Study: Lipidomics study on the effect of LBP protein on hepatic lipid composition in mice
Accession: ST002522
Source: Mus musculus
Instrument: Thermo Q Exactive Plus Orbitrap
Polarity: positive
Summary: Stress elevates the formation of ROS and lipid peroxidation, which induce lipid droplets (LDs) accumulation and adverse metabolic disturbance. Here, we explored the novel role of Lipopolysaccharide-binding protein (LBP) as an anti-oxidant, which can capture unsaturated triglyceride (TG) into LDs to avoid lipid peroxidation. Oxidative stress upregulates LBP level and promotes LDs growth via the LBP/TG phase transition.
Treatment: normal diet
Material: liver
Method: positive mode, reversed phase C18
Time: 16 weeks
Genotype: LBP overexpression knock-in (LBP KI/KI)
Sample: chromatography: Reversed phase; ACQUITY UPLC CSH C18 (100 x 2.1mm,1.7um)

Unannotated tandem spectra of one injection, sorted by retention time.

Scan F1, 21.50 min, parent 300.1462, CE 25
<mz>81.071 89.061 133.086 216.951 234.962 246.231 265.216 294.886 300.146</mz>
<I>26 31 22 38 76 22 22 28 999</I>

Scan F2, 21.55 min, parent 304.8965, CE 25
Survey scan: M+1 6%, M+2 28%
<mz>90.978 106.951 168.006</mz>
<I>999 113 80</I>

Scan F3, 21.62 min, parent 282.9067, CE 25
<mz>81.071 83.086 89.061 93.071 95.086 97.102 107.086 109.102 111.081 121.102 123.118 232.929 247.171 247.245 250.940 265.181 265.217 265.251</mz>
<I>692 443 837 423 981 478 516 592 383 454 511 999 907 512 694 623 682 390</I>

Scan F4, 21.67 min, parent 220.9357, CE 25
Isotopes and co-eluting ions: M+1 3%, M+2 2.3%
<mz>90.978</mz>
<I>999</I>

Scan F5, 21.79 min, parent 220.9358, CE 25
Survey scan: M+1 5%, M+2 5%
<mz>90.978 95.086</mz>
<I>999 24</I>

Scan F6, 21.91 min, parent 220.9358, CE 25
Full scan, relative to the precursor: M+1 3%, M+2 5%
<mz>90.978 161.133 175.112 203.180</mz>
<I>999 21 22 27</I>

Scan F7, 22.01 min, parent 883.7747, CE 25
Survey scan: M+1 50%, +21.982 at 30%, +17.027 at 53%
<mz>95.087 509.578 525.800 569.742 579.534 580.538 581.550 583.663 599.501 601.522 605.553 622.378 627.539 883.774</mz>
<I>26 26 21 26 43 37 62 26 41 34 33 27 47 999</I>

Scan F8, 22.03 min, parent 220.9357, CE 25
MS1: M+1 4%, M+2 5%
<mz>90.978</mz>
<I>999</I>

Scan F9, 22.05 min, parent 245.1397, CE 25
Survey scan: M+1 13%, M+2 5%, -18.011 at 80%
<mz>81.071 83.087 97.102 101.060 105.070 107.087 113.965 125.097 131.975 133.102 135.117 147.118 161.133 189.113 203.126 203.960 227.129 245.139</mz>
<I>156 190 506 142 183 214 248 999 164 145 201 231 193 991 164 136 275 925</I>

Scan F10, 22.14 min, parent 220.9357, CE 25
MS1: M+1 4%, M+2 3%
<mz>90.978 95.087 203.180</mz>
<I>999 27 25</I>

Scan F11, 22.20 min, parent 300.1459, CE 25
<mz>75.035 81.071 83.086 133.087 149.820 204.892 216.951 234.962 283.176 300.146</mz>
<I>20 34 23 25 20 24 33 25 22 999</I>

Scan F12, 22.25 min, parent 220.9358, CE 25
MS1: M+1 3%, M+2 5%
<mz>90.978</mz>
<I>999</I>

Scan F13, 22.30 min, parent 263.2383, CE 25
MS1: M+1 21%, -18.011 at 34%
<mz>81.071 91.055 95.086 107.087 109.102 119.086 121.102 123.118 133.102 135.118 147.118 149.133 161.134 164.922 175.149 189.165 245.228 263.237</mz>
<I>194 70 274 93 198 114 132 145 182 103 102 81 118 101 98 72 501 999</I>

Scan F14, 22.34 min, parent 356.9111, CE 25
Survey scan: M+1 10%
<mz>90.978 106.047 220.935 223.198 226.893 230.056 244.864 273.897 288.922 306.873</mz>
<I>644 95 999 93 141 148 89 82 447 150</I>

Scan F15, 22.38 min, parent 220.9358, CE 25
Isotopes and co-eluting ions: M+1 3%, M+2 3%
<mz>90.978 95.086</mz>
<I>999 23</I>

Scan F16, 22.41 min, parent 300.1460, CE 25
<mz>81.071 83.086 89.061 133.087 216.951 234.962 246.231 283.178 300.146</mz>
<I>25 42 30 30 45 48 25 29 999</I>

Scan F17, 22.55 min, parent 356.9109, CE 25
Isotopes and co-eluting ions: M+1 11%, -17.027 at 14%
<mz>90.978 95.087 220.935 230.772 244.903 288.924</mz>
<I>706 85 999 105 141 431</I>

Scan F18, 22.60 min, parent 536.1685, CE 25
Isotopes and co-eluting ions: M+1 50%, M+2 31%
<mz>91.058 149.045 167.056 223.065 239.096 281.052 299.063 344.978 359.030 415.039 503.112</mz>
<I>49 100 250 54 93 107 999 124 127 277 97</I>

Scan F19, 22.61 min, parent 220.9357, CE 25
<mz>90.978 95.086 175.150</mz>
<I>999 24 20</I>

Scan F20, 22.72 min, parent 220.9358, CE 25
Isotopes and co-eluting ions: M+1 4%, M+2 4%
<mz>90.978</mz>
<I>999</I>

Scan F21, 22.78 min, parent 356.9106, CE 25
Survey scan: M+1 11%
<mz>90.978 110.908 195.791 220.935 226.892 244.903 288.924</mz>
<I>665 86 81 999 124 104 399</I>

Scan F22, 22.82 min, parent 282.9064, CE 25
<mz>81.071 83.086 89.061 93.070 95.086 97.102 109.102 121.102 123.118 133.087 135.117 149.133 232.929 247.170 250.940 265.180 265.216 265.250</mz>
<I>557 520 597 425 733 599 568 476 360 583 505 364 999 748 937 751 462 334</I>

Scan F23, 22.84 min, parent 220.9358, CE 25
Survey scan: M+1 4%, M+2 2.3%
<mz>90.978 203.180</mz>
<I>999 20</I>

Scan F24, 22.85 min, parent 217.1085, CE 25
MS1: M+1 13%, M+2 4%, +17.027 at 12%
<mz>80.949 97.066 101.060 111.045 119.086 121.102 125.060 129.055 133.102 135.118 143.071 147.118 155.071 161.081 161.133 173.082 199.097 217.107</mz>
<I>52 61 41 244 36 36 50 87 46 40 265 53 491 60 52 490 70 999</I>

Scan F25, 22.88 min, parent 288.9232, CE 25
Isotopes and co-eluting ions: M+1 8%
<mz>90.978 220.935</mz>
<I>999 474</I>

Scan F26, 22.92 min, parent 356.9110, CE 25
<mz>90.978 95.087 110.916 220.935 226.891 288.922 306.873</mz>
<I>630 74 105 999 139 273 80</I>

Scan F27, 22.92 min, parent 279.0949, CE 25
<mz>80.949 81.071 95.086 109.102 121.102 123.117 135.118 149.024 261.222 279.094</mz>
<I>34 47 53 34 28 21 25 999 33 198</I>

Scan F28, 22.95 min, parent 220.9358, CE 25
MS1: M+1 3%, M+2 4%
<mz>90.978</mz>
<I>999</I>

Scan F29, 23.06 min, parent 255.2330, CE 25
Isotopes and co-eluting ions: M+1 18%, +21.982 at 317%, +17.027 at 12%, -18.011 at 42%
<mz>81.071 83.086 95.086 97.065 97.102 98.985 107.086 109.066 109.102 121.102 123.117 135.118 149.133 153.128 219.211 237.186 237.223 255.232</mz>
<I>999 850 922 466 510 515 609 464 636 807 659 866 631 662 500 832 545 667</I>

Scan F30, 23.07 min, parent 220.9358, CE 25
<mz>90.978 175.149 203.179</mz>
<I>999 22 28</I>
